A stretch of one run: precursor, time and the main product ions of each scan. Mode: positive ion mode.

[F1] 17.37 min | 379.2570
masses = [195.9580, 225.1380, 226.0901, 228.0030, 245.0060, 277.2220, 279.0450, 283.1220, 292.2000, 309.1020, 310.1160, 323.1330, 334.2080, 347.3280, 352.0190, 361.2460, 362.1960, 371.1630]
heights = [9, 100, 9, 9, 11, 36, 20, 9, 10, 12, 14, 34, 9, 10, 11, 69, 26, 13]

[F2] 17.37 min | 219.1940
masses = [71.0351, 107.1271, 109.0941, 121.1221, 133.0531, 137.0771, 145.0521, 147.0871, 149.1671, 159.0481, 161.0321, 163.0911, 172.1220, 175.0510, 177.0951, 190.1751, 191.1230, 201.1761]
heights = [22, 24, 24, 26, 23, 15, 19, 89, 94, 20, 18, 40, 26, 11, 30, 25, 50, 100]

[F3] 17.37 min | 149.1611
masses = [68.9861, 79.0440, 81.0931, 93.0521, 107.0830, 121.1171, 122.1170]
heights = [3, 4, 28, 92, 71, 100, 4]

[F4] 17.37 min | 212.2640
masses = [69.0851, 72.0931, 83.0291, 118.1381, 130.8580, 142.9450, 155.1490, 158.1611, 169.0570, 182.1360, 183.0590, 184.0511, 185.2180, 193.9390, 205.1840, 205.9880]
heights = [57, 100, 25, 8, 5, 7, 5, 8, 36, 16, 13, 27, 17, 6, 13, 7]

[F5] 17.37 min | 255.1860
masses = [149.0921, 188.0281, 219.1941, 237.1761, 238.2290]
heights = [16, 11, 17, 100, 11]

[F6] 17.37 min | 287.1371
masses = [145.1390, 147.0640, 198.9890, 201.2450, 215.1450, 217.1110, 222.1561, 231.1591, 241.1440, 243.1661, 244.0870, 245.1611, 251.0171, 258.2780, 259.1560, 260.0140, 268.1680, 269.1481]
heights = [10, 11, 10, 15, 11, 12, 10, 27, 17, 12, 18, 16, 15, 31, 100, 25, 29, 77]

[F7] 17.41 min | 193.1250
masses = [70.0761, 70.9490, 93.0581, 105.0910, 107.1230, 133.1260, 147.1450, 150.9350, 151.9330, 164.0151, 165.0471, 166.2030, 175.1040, 185.8300, 188.8420]
heights = [25, 4, 9, 43, 25, 24, 9, 13, 6, 10, 22, 55, 100, 10, 10]

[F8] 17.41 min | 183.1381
masses = [69.9781, 111.0030, 127.1361, 139.0731, 155.1871, 156.0550, 164.0181]
heights = [5, 3, 16, 6, 100, 19, 10]

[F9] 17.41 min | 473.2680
masses = [309.1171, 324.1810, 351.2691, 387.2570, 391.2040, 398.2610, 419.2640, 426.1200, 426.9771, 430.0851, 436.2171, 437.3031, 444.2121, 445.1360, 446.0161, 454.2321, 455.2450, 456.2031]
heights = [4, 5, 3, 5, 5, 7, 5, 23, 8, 4, 6, 18, 69, 23, 4, 87, 100, 11]

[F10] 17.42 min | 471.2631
masses = [324.0621, 398.1920, 426.2170, 427.1691, 435.3291, 436.2471, 442.2121, 443.2691, 444.2240, 445.2200, 452.2421, 453.2711, 454.1870, 455.1871]
heights = [9, 4, 16, 3, 11, 5, 5, 10, 76, 4, 14, 59, 100, 5]

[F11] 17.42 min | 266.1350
masses = [167.0311, 195.0611, 195.9930, 213.0631, 248.1221, 249.0320]
heights = [4, 100, 14, 12, 23, 5]

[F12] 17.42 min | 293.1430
masses = [149.0770, 150.9951, 215.9831, 223.1441, 237.1080, 247.1860, 248.0631, 249.1341, 250.1351, 257.1880, 264.0840, 265.0401, 266.0710, 274.2050, 275.1510, 276.1360, 283.0791, 283.9081]
heights = [3, 5, 4, 4, 7, 6, 3, 6, 3, 7, 21, 100, 23, 11, 70, 6, 23, 4]

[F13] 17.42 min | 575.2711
masses = [251.2051, 309.0830, 325.1551, 327.1380, 343.0930, 399.1631, 443.1451, 444.2471, 457.2750, 499.2691, 500.2391, 501.2691, 517.2881, 531.2911, 547.2881, 556.2291, 557.2601, 558.2700]
heights = [10, 8, 52, 9, 9, 8, 23, 15, 15, 31, 15, 12, 14, 12, 9, 12, 100, 44]

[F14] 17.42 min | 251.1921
masses = [81.0771, 87.0610, 99.1141, 115.0021, 117.0761, 127.0770, 135.0971, 143.0881, 145.1031, 155.0961, 157.1011, 157.9861, 175.0541, 193.1971, 215.1770, 233.1671]
heights = [7, 6, 40, 3, 12, 4, 7, 44, 5, 9, 71, 4, 65, 7, 11, 100]

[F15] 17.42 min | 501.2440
masses = [157.0361, 175.1250, 215.0471, 233.1921, 251.1621, 251.7950, 269.1360, 309.1081, 309.9761, 327.1141, 367.0331, 385.1260, 399.0261, 425.1441, 425.9810, 443.1920, 457.1951, 483.1411]
heights = [6, 6, 4, 18, 100, 4, 5, 57, 7, 15, 5, 15, 5, 48, 5, 30, 12, 11]

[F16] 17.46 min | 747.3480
masses = [436.2331, 447.2111, 478.1520, 549.2761, 551.2510, 577.2300, 578.2640, 634.2911, 635.3120, 650.4070, 651.3531, 662.2980, 678.3531, 679.2980, 719.3611, 720.4800, 729.2601, 730.3810]
heights = [10, 7, 7, 11, 9, 37, 13, 100, 26, 21, 8, 17, 44, 12, 31, 10, 25, 11]

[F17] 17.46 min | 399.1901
masses = [143.0371, 171.0081, 201.2010, 229.1291, 238.0821, 240.1350, 256.0900, 282.9641, 284.1261, 285.1600, 286.1301, 287.0250, 301.1270, 327.2300, 371.1950, 372.0991, 381.0770]
heights = [12, 69, 4, 11, 7, 3, 22, 3, 100, 14, 53, 8, 8, 14, 59, 8, 3]

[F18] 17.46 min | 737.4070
masses = [399.1571, 467.2211, 468.2131, 482.1541, 550.2520, 551.2900, 595.2650, 623.1841, 624.3401, 635.3390, 636.2661, 652.2101, 653.2460, 663.3571, 664.3340, 719.5041, 720.3361, 721.3110]
heights = [15, 100, 21, 12, 42, 17, 13, 14, 9, 25, 10, 51, 19, 82, 40, 13, 45, 16]

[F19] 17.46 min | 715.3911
masses = [531.2441, 559.3150, 560.2690, 618.2820, 619.3641, 626.3400, 644.3641, 645.3810, 672.2941, 673.3541, 697.3370, 698.3721]
heights = [6, 18, 4, 31, 9, 3, 100, 44, 14, 5, 28, 11]

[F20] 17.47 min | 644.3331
masses = [278.1750, 361.1750, 362.1370, 391.2731, 448.2050, 449.2861, 458.1741, 505.1420, 515.2510, 516.3391, 531.2711, 532.2820, 547.2881, 559.2451, 560.2300, 626.3051, 627.3060]
heights = [5, 15, 4, 12, 15, 4, 8, 5, 4, 4, 59, 15, 6, 67, 21, 100, 33]

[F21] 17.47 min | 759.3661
masses = [361.2270, 362.2171, 421.2241, 519.2750, 546.2790, 591.2430, 592.2861, 644.3600, 645.3580, 646.2831, 647.3781, 674.2211, 675.2911, 690.3431, 691.3851, 715.3591, 741.3610, 742.2661]
heights = [50, 14, 16, 22, 22, 43, 20, 100, 30, 58, 13, 40, 12, 65, 15, 20, 14, 24]

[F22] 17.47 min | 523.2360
masses = [255.1140, 273.2101, 274.0360, 291.2851, 317.1660, 357.7990, 370.0871, 381.2550, 424.4110, 465.4670, 467.3210, 505.2171, 506.0250]
heights = [57, 100, 19, 10, 4, 7, 5, 4, 5, 4, 3, 6, 4]

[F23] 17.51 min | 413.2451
masses = [208.1161, 209.2390, 226.1481, 254.1690, 255.1831, 271.2391, 272.1700, 299.1511, 300.1521, 339.1561, 342.1980, 357.1641, 367.2241, 368.1400, 385.2281, 386.1770, 394.2801, 395.1650]
heights = [4, 4, 5, 6, 9, 6, 4, 38, 16, 14, 4, 6, 25, 5, 100, 16, 4, 11]

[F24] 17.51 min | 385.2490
masses = [200.1591, 208.1330, 209.0901, 226.1241, 227.1621, 236.1551, 244.1910, 251.2011, 254.1601, 255.0530, 272.0670, 337.2511, 339.2170, 341.2100, 342.2220, 349.1581, 367.2211, 368.2751]
heights = [20, 36, 15, 23, 12, 13, 20, 13, 80, 36, 16, 13, 32, 33, 53, 21, 100, 15]

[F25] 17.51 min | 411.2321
masses = [233.1240, 296.9900, 299.2180, 311.1910, 335.2580, 336.1860, 337.0991, 351.1400, 355.1251, 365.1071, 366.0831, 375.4331, 381.1981, 383.2170, 384.2241, 393.2981, 394.2141, 395.1111]
heights = [10, 7, 34, 12, 6, 16, 7, 6, 20, 12, 9, 11, 17, 36, 18, 100, 46, 11]

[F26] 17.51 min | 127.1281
masses = [69.9740, 71.0631, 82.0341, 98.1161, 99.0601]
heights = [14, 4, 47, 6, 100]

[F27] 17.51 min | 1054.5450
masses = [573.3030, 601.3220, 743.4600, 753.7181, 771.2900, 866.4540, 884.4501, 913.5140, 923.4670, 924.4240, 941.4750, 942.3851, 952.4431, 1009.4980, 1026.5701, 1027.6371, 1036.5210, 1037.4570]
heights = [7, 10, 8, 6, 11, 10, 26, 7, 24, 6, 28, 16, 10, 8, 69, 25, 100, 43]

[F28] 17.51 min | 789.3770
masses = [318.2141, 431.2001, 488.2251, 489.2040, 556.1641, 573.3420, 574.2070, 583.3630, 601.3080, 602.3281]
heights = [3, 5, 9, 4, 4, 45, 7, 8, 100, 22]

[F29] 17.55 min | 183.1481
masses = [70.0081, 85.9550, 127.1491, 138.1001, 138.9451, 155.1121, 156.0540]
heights = [5, 3, 15, 90, 7, 100, 8]

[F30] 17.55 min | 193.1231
masses = [70.0301, 80.9930, 87.0240, 105.0861, 107.0391, 119.0551, 133.0740, 135.0051, 138.0940, 147.0750, 150.1840, 150.9880, 152.0151, 164.0331, 165.1331, 166.1441, 175.1391, 176.0951]
heights = [19, 6, 9, 45, 18, 11, 14, 6, 9, 8, 6, 9, 15, 15, 28, 26, 100, 9]

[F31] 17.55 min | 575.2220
masses = [269.0531, 309.1120, 325.1460, 327.1381, 343.1391, 401.0771, 443.2250, 457.2010, 473.2941, 499.2241, 500.2090, 513.2120, 517.1910, 531.2470, 546.0630, 556.2560, 557.2300, 558.1851]
heights = [7, 22, 21, 15, 14, 15, 10, 12, 8, 24, 7, 13, 29, 15, 13, 16, 100, 33]

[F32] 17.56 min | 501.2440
masses = [215.1621, 225.2311, 233.2590, 251.1321, 269.2711, 283.1000, 309.1360, 310.1750, 327.0821, 328.0970, 385.2251, 425.1880, 442.2780, 443.2331, 457.2390]
heights = [5, 3, 8, 52, 4, 3, 100, 5, 20, 3, 5, 30, 3, 17, 19]

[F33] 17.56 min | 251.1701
masses = [85.1021, 99.0581, 117.0710, 127.1160, 132.0351, 135.1660, 143.1411, 145.1361, 157.1001, 175.0220, 175.8651, 193.1011, 215.1141, 233.1791, 234.0681]
heights = [9, 39, 7, 4, 4, 5, 28, 8, 54, 53, 6, 5, 10, 100, 4]

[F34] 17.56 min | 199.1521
masses = [68.1011, 86.0901, 136.1251, 137.1171, 143.0981, 153.1851, 154.0921, 157.0180, 170.1481, 171.1011, 172.1931, 181.1350]
heights = [7, 100, 62, 7, 16, 51, 32, 3, 7, 36, 8, 24]

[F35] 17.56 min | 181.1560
masses = [68.0161, 70.0001, 86.0261, 113.0691, 124.0620, 136.0961, 153.1611, 154.1581, 165.0920]
heights = [5, 13, 51, 12, 3, 11, 100, 7, 7]

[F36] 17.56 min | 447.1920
masses = [288.1121, 289.1711, 299.2210, 300.2081, 333.1651, 334.1891, 335.2521, 336.2921, 373.2341, 401.1700, 402.1931, 410.2801, 411.2690, 419.1960, 420.2291, 428.2191, 429.2391, 430.2251]
heights = [5, 12, 18, 5, 15, 11, 22, 9, 14, 29, 10, 36, 16, 100, 29, 65, 38, 4]

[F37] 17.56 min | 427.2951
masses = [201.1561, 225.1350, 247.1830, 259.0850, 301.2811, 317.3061, 323.0811, 329.2570, 335.2520, 353.2071, 373.3080, 391.2041, 409.3060, 410.2930, 411.2350]
heights = [4, 3, 4, 3, 4, 5, 6, 6, 27, 8, 4, 9, 100, 32, 4]

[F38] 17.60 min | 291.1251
masses = [263.0911, 263.9890, 281.1051, 282.0041]
heights = [100, 11, 23, 3]

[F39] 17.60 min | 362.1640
masses = [247.1251, 248.1101, 273.1911, 275.1021, 291.1641, 301.2010, 316.0630, 317.0940, 318.1481, 329.0391, 333.1360, 334.0781, 335.1301, 343.1071, 344.2201, 345.1060]
heights = [100, 16, 7, 10, 10, 3, 5, 5, 4, 5, 7, 11, 5, 9, 9, 7]

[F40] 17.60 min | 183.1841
masses = [70.0081, 127.1221, 138.0861, 139.0870, 155.1441, 156.1690]
heights = [4, 12, 89, 8, 100, 10]

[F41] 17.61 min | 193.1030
masses = [69.9361, 81.0821, 105.0320, 107.1411, 119.1331, 123.0440, 124.1080, 133.1461, 135.0750, 135.9501, 138.1091, 151.1931, 152.1431, 164.0630, 165.1081, 166.0671, 175.1100, 175.9951]
heights = [24, 5, 38, 29, 7, 4, 4, 15, 16, 5, 9, 5, 17, 12, 25, 37, 100, 7]

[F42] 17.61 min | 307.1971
masses = [201.1101, 231.1761, 232.0410, 247.1871, 249.2161, 250.0590, 253.1471, 261.1190, 262.1261, 263.2180, 264.1060, 266.1901, 271.2201, 279.1341, 280.0981, 288.1990, 289.1241, 290.0230]
heights = [7, 16, 7, 4, 9, 8, 5, 8, 5, 25, 9, 7, 12, 14, 27, 9, 100, 12]

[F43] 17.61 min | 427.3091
masses = [259.2751, 323.2461, 335.2890, 353.2381, 391.2561, 399.2230, 408.3241, 409.3011, 410.2780]
heights = [4, 5, 11, 5, 6, 4, 4, 100, 22]

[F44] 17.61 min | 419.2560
masses = [136.1020, 180.0181, 208.1090, 226.1920, 234.2101, 236.0051, 244.2921, 254.0990, 254.7320, 260.0561, 270.1870, 288.0960, 299.1811, 373.2421, 375.1750, 376.1200, 383.1320, 401.1530]
heights = [15, 8, 39, 54, 68, 8, 32, 57, 8, 22, 8, 33, 9, 64, 36, 68, 19, 100]

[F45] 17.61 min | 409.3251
masses = [149.1661, 201.1541, 229.1601, 247.1851, 259.1300, 273.1861, 283.1451, 299.1591, 301.2460, 313.2191, 317.3781, 327.3600, 335.2480, 353.2780, 367.2570, 373.2570, 391.3200, 392.2341]
heights = [6, 12, 6, 12, 8, 8, 10, 6, 6, 10, 9, 20, 52, 12, 10, 26, 100, 18]

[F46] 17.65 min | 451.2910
masses = [259.1320, 271.1571, 273.1261, 311.1431, 313.1641, 331.1871, 353.2220, 365.2061, 377.2241, 379.2570, 381.2020, 405.4611, 415.2851, 423.2261, 424.2001, 432.2570, 433.2430, 434.1971]
heights = [11, 6, 7, 6, 6, 10, 9, 12, 10, 7, 16, 11, 18, 18, 6, 14, 100, 39]

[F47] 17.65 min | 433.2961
masses = [147.1561, 158.9831, 189.1620, 259.1490, 263.0400, 265.1390, 281.1721, 295.2251, 299.1610, 305.1931, 321.1651, 349.1941, 363.1410, 377.2200, 389.1851, 391.2761, 415.1980, 416.1951]
heights = [21, 22, 36, 27, 20, 23, 22, 35, 27, 20, 22, 19, 29, 24, 30, 61, 100, 48]

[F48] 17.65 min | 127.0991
masses = [70.0841, 71.0240, 82.0481, 98.0821, 99.1361]
heights = [16, 3, 42, 10, 100]

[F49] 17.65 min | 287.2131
masses = [199.1341, 201.1881, 213.1781, 215.1530, 227.1121, 229.1160, 230.1321, 231.1451, 241.1081, 242.1951, 245.0980, 251.2221, 258.1310, 259.1301, 260.1861, 268.1130, 269.2061, 270.1530]
heights = [10, 27, 35, 10, 15, 19, 14, 41, 21, 22, 14, 14, 19, 40, 54, 13, 100, 52]

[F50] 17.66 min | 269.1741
masses = [118.9890, 147.1131, 157.0591, 159.1111, 171.1490, 173.0381, 185.0451, 195.1151, 199.1121, 209.1651, 211.1961, 213.1801, 225.1090, 227.0991, 241.1891, 242.1620, 251.1961, 252.1530]
heights = [9, 13, 11, 30, 11, 24, 18, 18, 40, 13, 18, 37, 40, 44, 64, 15, 100, 14]

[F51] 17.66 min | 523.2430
masses = [380.1551, 408.1581, 409.1160, 410.1781, 433.3520, 451.2870, 469.3121, 475.2471, 476.1591, 477.1741, 479.2131, 487.2621, 494.3290, 495.1851, 496.1541, 504.3611, 505.3371, 506.2180]
heights = [6, 75, 18, 7, 7, 8, 19, 11, 12, 20, 9, 31, 9, 50, 14, 38, 100, 27]

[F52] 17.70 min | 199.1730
masses = [67.8820, 86.0901, 131.0691, 136.1191, 137.0551, 143.0311, 144.0911, 153.1051, 154.0621, 155.1061, 171.1581, 172.0991, 181.0991, 182.1241]
heights = [6, 100, 4, 56, 4, 14, 4, 48, 27, 3, 29, 9, 23, 5]

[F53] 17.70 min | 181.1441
masses = [67.9890, 69.9511, 86.1131, 113.0280, 136.1231, 153.1021, 154.0581, 165.0151, 167.1121]
heights = [6, 12, 54, 14, 13, 100, 6, 28, 4]

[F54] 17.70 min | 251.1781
masses = [81.0481, 85.0001, 87.0691, 99.0810, 117.0971, 127.0461, 143.1771, 145.1231, 155.0790, 157.1511, 175.1621, 193.1480, 215.1851, 233.1921, 233.9790]
heights = [7, 7, 7, 47, 10, 4, 25, 6, 7, 77, 68, 9, 7, 100, 4]

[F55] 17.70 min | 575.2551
masses = [309.0960, 325.1100, 343.1831, 401.1601, 459.1090, 499.1730, 517.1780, 518.2710, 528.1710, 530.1641, 531.2200, 532.2010, 539.3190, 546.2040, 547.1940, 556.3970, 557.2340, 558.1541]
heights = [13, 30, 21, 22, 10, 22, 63, 12, 11, 18, 9, 9, 10, 11, 15, 33, 100, 43]

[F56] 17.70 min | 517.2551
masses = [150.1201, 157.0861, 225.0620, 269.1350, 270.0610, 287.0771, 325.0921, 343.1081, 344.1211, 361.0990, 401.1580, 417.2321, 443.1960, 455.1260, 459.2691, 460.2630, 489.1030, 499.2071]
heights = [5, 5, 39, 52, 6, 11, 17, 100, 7, 7, 9, 8, 11, 8, 14, 7, 4, 25]

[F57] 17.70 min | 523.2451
masses = [197.0910, 253.0050, 255.1800, 256.2501, 273.2421, 274.1750, 435.2001, 479.3851, 505.1840, 506.0490]
heights = [5, 3, 34, 4, 100, 11, 5, 5, 10, 3]

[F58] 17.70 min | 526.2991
masses = [159.0981, 168.0811, 257.1511, 261.0950, 366.0840, 412.1561, 414.3401, 423.2121, 424.2461, 441.1880, 454.2471, 460.3321, 469.0460, 472.3351, 490.3130, 507.3291, 508.2490, 509.3611]
heights = [13, 12, 12, 13, 12, 16, 12, 12, 17, 16, 17, 15, 12, 24, 29, 18, 100, 38]

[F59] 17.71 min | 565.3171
masses = [393.3221, 437.2100, 452.2191, 467.2521, 518.1780, 519.1940, 520.2510, 530.1291, 536.2280, 537.2581, 538.2100, 546.2491, 547.3071, 548.3271]
heights = [3, 3, 18, 3, 4, 4, 8, 3, 4, 19, 6, 18, 100, 39]

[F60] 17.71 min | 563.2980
masses = [352.2471, 363.1051, 373.2041, 391.0811, 450.2501, 451.0981, 501.3961, 502.3841, 518.2160, 519.2411, 520.4061, 528.2451, 535.2131, 536.1891, 545.3121, 546.2811, 547.3281, 548.3020]
heights = [8, 16, 9, 8, 11, 16, 7, 11, 10, 20, 11, 10, 27, 31, 100, 56, 31, 8]

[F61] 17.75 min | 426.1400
masses = [233.1321, 261.1131, 263.0610, 263.9311, 279.1161, 291.0561, 292.0001, 309.1100, 380.1221, 383.1060, 408.1551, 409.1620]
heights = [5, 9, 22, 6, 4, 100, 25, 14, 9, 3, 28, 7]

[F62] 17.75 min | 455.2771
masses = [263.1541, 281.0440, 291.1871, 301.1311, 351.2141, 353.2010, 369.2771, 408.1371, 409.0881, 410.1081, 411.1841, 412.1671, 419.2800, 426.1671, 427.1510, 436.2381, 437.2941, 438.2050]
heights = [6, 5, 11, 5, 5, 5, 11, 56, 48, 14, 5, 5, 22, 53, 28, 21, 100, 5]

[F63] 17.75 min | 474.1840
masses = [261.0471, 281.1081, 309.0991, 310.0951, 327.1071, 328.0791, 426.1371, 427.1540, 428.1620, 429.1400, 437.3560, 455.3770, 456.1590, 457.1620]
heights = [5, 4, 27, 6, 13, 3, 100, 32, 21, 9, 3, 12, 46, 16]

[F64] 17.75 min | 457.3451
masses = [187.0010, 201.1011, 223.2381, 267.1761, 291.1811, 353.1960, 369.2590, 370.2440, 371.2061, 403.1831, 411.1151, 420.3590, 421.3361, 426.1121, 427.1471, 438.3101, 439.3340, 440.2041]
heights = [4, 5, 5, 4, 7, 7, 4, 4, 5, 5, 9, 5, 25, 11, 24, 17, 100, 10]

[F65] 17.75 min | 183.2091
masses = [70.0651, 127.1350, 138.1121, 139.1850, 155.1351, 156.1421]
heights = [7, 14, 94, 7, 100, 12]

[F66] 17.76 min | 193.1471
masses = [70.1031, 98.0110, 105.0500, 107.1241, 119.1180, 123.0290, 133.1680, 135.1620, 137.1010, 138.0950, 148.0560, 151.1850, 152.0911, 164.0550, 165.1101, 166.1661, 175.1241, 175.7840]
heights = [25, 5, 41, 29, 10, 5, 16, 8, 5, 7, 7, 14, 19, 7, 37, 43, 100, 9]

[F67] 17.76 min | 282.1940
masses = [167.0701, 168.0841, 169.0181, 170.0420, 180.0921, 181.0871, 182.1371, 183.1110, 184.0700, 194.1400, 208.0470, 226.1190, 227.0451, 236.1921, 237.0880, 254.1900, 255.1040, 265.1161]
heights = [41, 75, 46, 6, 88, 20, 58, 8, 11, 7, 4, 100, 29, 91, 19, 52, 35, 3]

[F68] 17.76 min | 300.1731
masses = [168.0571, 185.0781, 186.0580, 198.0911, 226.2350, 236.1861, 254.1571, 255.0331, 272.1131, 282.2010]
heights = [7, 8, 5, 6, 6, 3, 100, 24, 6, 16]

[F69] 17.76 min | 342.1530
masses = [227.0921, 256.0930, 278.1441, 282.0950, 283.1981, 295.2041, 296.2081, 297.1771, 298.1600, 299.1121, 300.0701, 312.1931, 313.1341, 314.1681, 315.0750, 323.1901, 324.2191, 325.1681]
heights = [7, 6, 10, 6, 7, 7, 83, 25, 19, 12, 8, 22, 24, 34, 9, 23, 100, 28]

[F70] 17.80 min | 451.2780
masses = [189.2351, 259.1481, 273.3181, 275.1801, 309.2281, 325.1770, 327.2061, 353.2531, 363.3571, 365.2460, 377.2420, 381.3040, 391.1411, 405.3370, 415.3031, 423.2950, 433.2861, 434.2910]
heights = [5, 9, 6, 7, 6, 6, 8, 10, 5, 6, 5, 7, 7, 11, 22, 11, 100, 23]

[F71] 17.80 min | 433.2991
masses = [189.1361, 245.0981, 265.1210, 281.3000, 295.1360, 299.2050, 303.1171, 323.1030, 347.1801, 349.3121, 363.2190, 377.2971, 387.2361, 391.2321, 392.2391, 405.2471, 415.2461, 416.2031]
heights = [14, 18, 13, 16, 26, 16, 17, 12, 25, 15, 21, 20, 14, 25, 17, 19, 100, 35]

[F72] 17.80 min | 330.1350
masses = [167.0861, 168.0210, 185.1281, 195.0861, 196.0850, 213.0621, 223.0861, 224.1051, 225.1520, 236.1701, 261.0191, 274.1601, 275.0791, 287.0820, 288.1141, 301.1421, 312.1021, 313.1121]
heights = [78, 9, 13, 70, 8, 9, 30, 86, 13, 7, 8, 31, 8, 34, 10, 6, 100, 33]

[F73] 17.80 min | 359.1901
masses = [206.2120, 285.1911, 297.2331, 300.1551, 301.1770, 302.2401, 312.3011, 313.1660, 314.2101, 315.2490, 316.1631, 317.1721, 328.1790, 329.1331, 330.2080, 331.1541, 340.1991, 341.2231]
heights = [8, 7, 6, 14, 7, 9, 15, 12, 9, 14, 10, 13, 19, 7, 28, 36, 53, 100]

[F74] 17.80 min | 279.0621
masses = [261.0840, 262.0271]
heights = [100, 20]

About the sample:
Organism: Trichophyton erinacei
Mass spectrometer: Orbitrap Fusion
Medium: Sabouraud dextrose broth
Strain: IMI 101051
Extract: HP-20 resin, acetone eluate
Material: culture broth extract
Dataset: Dataset Creation from GNPS Molcular Networking
